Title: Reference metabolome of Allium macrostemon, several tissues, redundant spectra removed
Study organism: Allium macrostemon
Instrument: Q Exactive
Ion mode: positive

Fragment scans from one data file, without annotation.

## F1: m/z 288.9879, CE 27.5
strong (>30%): 113.042
medium (5-30%): 58.996 67.055 69.071 78.968 79.055 97.065 99.027 101.043 110.940 111.027 112.035 129.037 130.045 142.998 144.006 212.238
weak (<5%): 88.076 106.087 161.009 161.133 213.240

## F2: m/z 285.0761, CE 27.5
strong (>30%): 70.066 147.059 221.078
medium (5-30%): 71.061 77.006 92.983 104.983 112.076 114.038 118.033 133.014
weak (<5%): 72.045 81.034

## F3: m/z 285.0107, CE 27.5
strong (>30%): 69.071 97.065 101.043 112.035 113.042 130.045 145.014
medium (5-30%): 58.996 67.055 73.011 79.055 87.027 90.014 96.057 99.027 111.027 114.050 115.022 129.037 131.053 133.014 194.997

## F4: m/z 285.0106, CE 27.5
strong (>30%): 69.071 101.043 112.035 113.042 130.045 145.014
medium (5-30%): 58.996 67.055 73.011 79.055 90.014 96.058 97.065 99.027 111.027 114.050 115.022 129.037 131.053 133.014 163.025 194.997

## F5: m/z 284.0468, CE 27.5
strong (>30%): 261.031
medium (5-30%): 119.019 177.010 219.020 243.020

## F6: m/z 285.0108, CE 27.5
strong (>30%): 69.071 101.043 112.035 113.042 130.045 145.014
medium (5-30%): 58.996 67.055 73.012 79.055 87.027 90.014 96.058 97.065 99.027 111.027 114.050 115.022 129.037 131.053 133.014 194.997

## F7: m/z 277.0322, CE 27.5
strong (>30%): 69.872 69.877 277.035
medium (5-30%): 55.276 61.645 77.693 98.214 211.456 220.722

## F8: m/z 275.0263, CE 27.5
strong (>30%): 104.983 137.009 147.030
medium (5-30%): 61.012 73.011 83.086 87.027 101.043 113.043
weak (<5%): 58.996 74.019

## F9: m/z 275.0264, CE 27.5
strong (>30%): 104.983 137.009 147.030
medium (5-30%): 61.012 73.012 101.043 113.043
weak (<5%): 83.086 87.027

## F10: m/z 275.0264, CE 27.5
strong (>30%): 104.983 137.009 147.030
medium (5-30%): 58.996 61.012 73.011 83.086 87.027 101.042
weak (<5%): 113.042

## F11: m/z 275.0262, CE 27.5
strong (>30%): 104.983 137.009 147.030
medium (5-30%): 61.012 73.011 83.086 87.027 101.043 113.042

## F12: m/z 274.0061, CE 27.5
strong (>30%): 73.011 104.983
medium (5-30%): 58.066 58.996 61.012 78.968 110.940 118.999 121.014 122.027 145.032 152.986 162.059
weak (<5%): 84.081 116.053

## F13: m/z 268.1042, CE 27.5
strong (>30%): 136.062
medium (5-30%): 268.104

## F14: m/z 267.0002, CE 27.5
strong (>30%): 113.042
medium (5-30%): 73.011 79.055 111.027 112.035 129.037 144.006

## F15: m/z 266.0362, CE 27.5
strong (>30%): 261.031
medium (5-30%): 119.019 177.010 219.020 243.020
weak (<5%): 101.009

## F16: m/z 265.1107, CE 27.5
strong (>30%): 67.055 109.102
medium (5-30%): 81.071 247.100

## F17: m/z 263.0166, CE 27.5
strong (>30%): 71.526 161.029 263.016
medium (5-30%): 61.395 69.673 70.275 93.450 97.549 108.447 120.137 138.408 145.342 161.695

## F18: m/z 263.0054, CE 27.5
strong (>30%): 85.011 142.999
medium (5-30%): 157.014 158.022 263.005

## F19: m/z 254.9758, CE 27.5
strong (>30%): 104.070 112.896 148.145 176.783 189.001

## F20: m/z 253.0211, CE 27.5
strong (>30%): 98.985
medium (5-30%): 83.086 104.983 113.042 118.999 147.030 179.002
weak (<5%): 61.012 73.011

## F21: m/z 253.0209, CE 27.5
strong (>30%): 98.985
medium (5-30%): 61.012 73.011 83.086 87.027 104.983 113.042 118.999 147.030 179.002
weak (<5%): 55.055 115.058 145.014

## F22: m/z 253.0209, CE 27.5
strong (>30%): 98.985
medium (5-30%): 104.983 113.042 147.030 179.002

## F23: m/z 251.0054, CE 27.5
strong (>30%): 98.985 113.042
medium (5-30%): 104.983 176.986 251.005
weak (<5%): 96.924

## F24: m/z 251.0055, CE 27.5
strong (>30%): 98.985 113.042
medium (5-30%): 79.055 96.924 104.983 176.986 251.003
weak (<5%): 112.035 138.971

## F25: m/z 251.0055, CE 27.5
strong (>30%): 98.985 113.042
medium (5-30%): 96.924 104.983 176.986 251.005
weak (<5%): 79.055

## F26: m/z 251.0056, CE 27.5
strong (>30%): 98.985 113.042
medium (5-30%): 79.055 99.027 114.050 176.986
weak (<5%): 145.014 251.005

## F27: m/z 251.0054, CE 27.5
strong (>30%): 98.985 113.042
medium (5-30%): 79.055 99.027 114.050 176.986
weak (<5%): 145.014 251.005

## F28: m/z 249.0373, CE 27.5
strong (>30%): 98.976 116.986 207.018
medium (5-30%): 56.966 72.082 94.930 100.992 134.997 143.002 158.996 161.012 165.007 177.008 183.017 189.007
weak (<5%): 119.002 225.029 249.038

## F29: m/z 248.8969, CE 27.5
strong (>30%): 94.930
medium (5-30%): 206.886 248.897
weak (<5%): 150.920

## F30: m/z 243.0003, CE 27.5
strong (>30%): 61.012 104.983 110.940
medium (5-30%): 55.055 58.996 67.055 73.012 81.071 83.086 105.991 113.042 115.058 116.983 118.999 145.014 168.981
weak (<5%): 70.996 85.011 99.027

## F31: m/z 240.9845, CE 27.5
strong (>30%): 70.996 72.004 73.011 113.042 116.983
medium (5-30%): 58.996 63.999 79.055 90.014 92.983 102.968 103.975 104.983 111.027 117.991 134.993 136.001 136.955 144.007 150.971 167.974 240.983

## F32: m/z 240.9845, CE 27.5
strong (>30%): 113.042
medium (5-30%): 79.055 101.042 110.940 111.027 112.035 129.037 144.006
weak (<5%): 130.045 142.998 240.985

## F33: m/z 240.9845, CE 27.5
strong (>30%): 111.027 112.035 113.042 142.999 144.006 161.009
medium (5-30%): 58.996 67.055 69.071 79.055 85.011 97.011 99.027 102.968 103.976 110.940 128.983 130.999 162.017 174.971 192.981 240.984

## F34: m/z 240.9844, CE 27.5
strong (>30%): 113.042
medium (5-30%): 79.055 101.042 110.940 111.027 112.035 129.037 144.006
weak (<5%): 58.996 106.979 130.045 142.999 240.984

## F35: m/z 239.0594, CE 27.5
strong (>30%): 103.058
medium (5-30%): 58.996 61.012 70.996 73.011 104.983 147.030 167.056

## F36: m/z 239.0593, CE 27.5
strong (>30%): 83.086 101.043 112.035 113.042 163.025
medium (5-30%): 55.055 58.996 62.991 67.055 69.071 73.011 79.055 81.071 85.065 99.027 111.027 115.058 129.037 131.053 145.014 157.105 239.059

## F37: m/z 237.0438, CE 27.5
strong (>30%): 85.011 113.042 142.999
medium (5-30%): 58.996 69.071 73.011 101.043 104.983 111.027 112.035 129.037 130.045 131.053 157.014 158.022 161.009 163.025
weak (<5%): 97.065 99.027

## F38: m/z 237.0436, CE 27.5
strong (>30%): 112.035 113.042
medium (5-30%): 58.996 69.071 73.012 97.011 99.027 101.043 111.027 115.022 129.037 130.045 142.999 161.009
weak (<5%): 67.055 79.055 96.058 237.043

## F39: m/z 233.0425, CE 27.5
strong (>30%): 56.966 72.082 119.019 145.035 175.045 191.040
medium (5-30%): 74.061 86.097 100.992 101.009 115.024 127.024 128.986 133.035 137.030 143.019 157.035 161.030 163.045 173.030 190.986 208.997

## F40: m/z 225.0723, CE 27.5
strong (>30%): 119.019 177.010 219.020
medium (5-30%): 84.960 101.009 137.030 142.035 158.999 160.046 161.030 178.011 179.040 201.008 217.041 220.021
weak (<5%): 134.999 201.025

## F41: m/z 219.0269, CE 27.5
strong (>30%): 98.976 121.016 131.046 219.027

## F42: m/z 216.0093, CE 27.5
strong (>30%): 72.081 80.982 125.996 183.091 216.009

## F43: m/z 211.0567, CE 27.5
strong (>30%): 76.022 147.059
medium (5-30%): 71.061 72.045 72.082 77.006 85.029 100.022 113.042 118.032 151.039 193.050 211.060
weak (<5%): 58.996 70.066 145.014 165.055

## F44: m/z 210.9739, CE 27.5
strong (>30%): 73.011 130.999 136.955
medium (5-30%): 56.966 58.996 103.976 104.983 113.042 145.014 146.022 210.974
weak (<5%): 67.055 79.055 81.070 147.030 169.101

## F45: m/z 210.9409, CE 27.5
strong (>30%): 50.730 70.584 94.930 139.372 210.941
medium (5-30%): 51.236 56.318 70.587 71.432 87.534 98.208 150.343 188.963

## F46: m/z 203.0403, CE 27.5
strong (>30%): 100.025 118.035 119.019 137.030 197.992
medium (5-30%): 82.014 98.976 101.009 120.020 121.017 142.035 143.036 157.035 161.030 179.007 179.040 179.981 180.040 200.001
weak (<5%): 102.009 138.030 160.046

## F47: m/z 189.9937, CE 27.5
strong (>30%): 70.063 147.697
medium (5-30%): 66.127 66.718 103.000 123.347 127.513

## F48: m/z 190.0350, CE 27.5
strong (>30%): 185.030
medium (5-30%): 98.976 116.986 134.997 167.019
weak (<5%): 56.966 120.020 157.035

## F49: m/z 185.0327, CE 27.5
strong (>30%): 56.966 88.040 98.976 101.009 113.009 119.019 120.020 131.019 137.030 143.136 185.029

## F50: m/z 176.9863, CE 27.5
strong (>30%): 113.042
medium (5-30%): 79.055 89.039 117.034 145.029 176.986

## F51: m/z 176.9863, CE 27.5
strong (>30%): 113.042
medium (5-30%): 79.055 89.039 117.034 145.029 176.986
weak (<5%): 149.060

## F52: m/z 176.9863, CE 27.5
strong (>30%): 113.042
medium (5-30%): 79.055 89.039 117.034 121.102 145.029 149.060 176.986
weak (<5%): 98.985 112.035

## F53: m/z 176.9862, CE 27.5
strong (>30%): 113.042
medium (5-30%): 79.055 89.039 112.035 117.034 145.029 176.986
weak (<5%): 98.985 149.060

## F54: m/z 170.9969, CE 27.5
strong (>30%): 72.045 73.011 108.007 109.015
medium (5-30%): 55.055 61.012 62.991 63.999 65.960 83.086 89.072 104.983 106.979 106.999 112.935 143.086 156.093
weak (<5%): 63.007 78.968 111.044

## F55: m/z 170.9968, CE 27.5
strong (>30%): 72.045 73.011 108.007 109.015
medium (5-30%): 55.055 62.991 63.999 65.960 69.071 83.086 87.027 89.072 106.999 109.102
weak (<5%): 58.996 67.055 156.094

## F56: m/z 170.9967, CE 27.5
strong (>30%): 72.045 73.011 79.976 89.072 91.022 92.030
medium (5-30%): 55.055 59.967 62.991 63.944 78.968 83.086 87.027 106.979 111.045 143.087 156.093
weak (<5%): 67.055 69.071 97.065 104.983 128.062

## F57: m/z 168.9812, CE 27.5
strong (>30%): 61.012 96.978 104.983
medium (5-30%): 58.996 62.991 63.999 67.055 70.996 72.004 73.012 78.968 81.071 90.014 95.013 127.058
weak (<5%): 107.086 109.102 141.055

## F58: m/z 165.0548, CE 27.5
strong (>30%): 165.055
medium (5-30%): 107.013 122.037 150.031
weak (<5%): 53.040 79.055 92.026 95.050 107.050 109.065 135.044 147.044

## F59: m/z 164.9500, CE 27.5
strong (>30%): 147.947 164.950
weak (<5%): 91.055 114.967 115.975 116.983 119.019 119.049 147.044

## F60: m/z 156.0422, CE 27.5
strong (>30%): 110.072 156.042
medium (5-30%): 74.097 83.061 130.063
weak (<5%): 69.923 93.045 95.061 96.969 112.052 132.020 133.035

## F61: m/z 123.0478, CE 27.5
strong (>30%): 80.050 81.001 81.071 95.050
medium (5-30%): 53.040 67.055 73.012 79.055 90.014 91.022 95.086 96.045 100.025 118.035 123.046

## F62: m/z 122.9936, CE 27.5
strong (>30%): 90.014
medium (5-30%): 61.012 72.004 73.011 104.983
weak (<5%): 80.050 81.071 89.006 122.994

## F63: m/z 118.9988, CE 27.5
strong (>30%): 85.011 118.999
medium (5-30%): 55.055 58.996 73.012 75.027 78.968 86.019 91.055
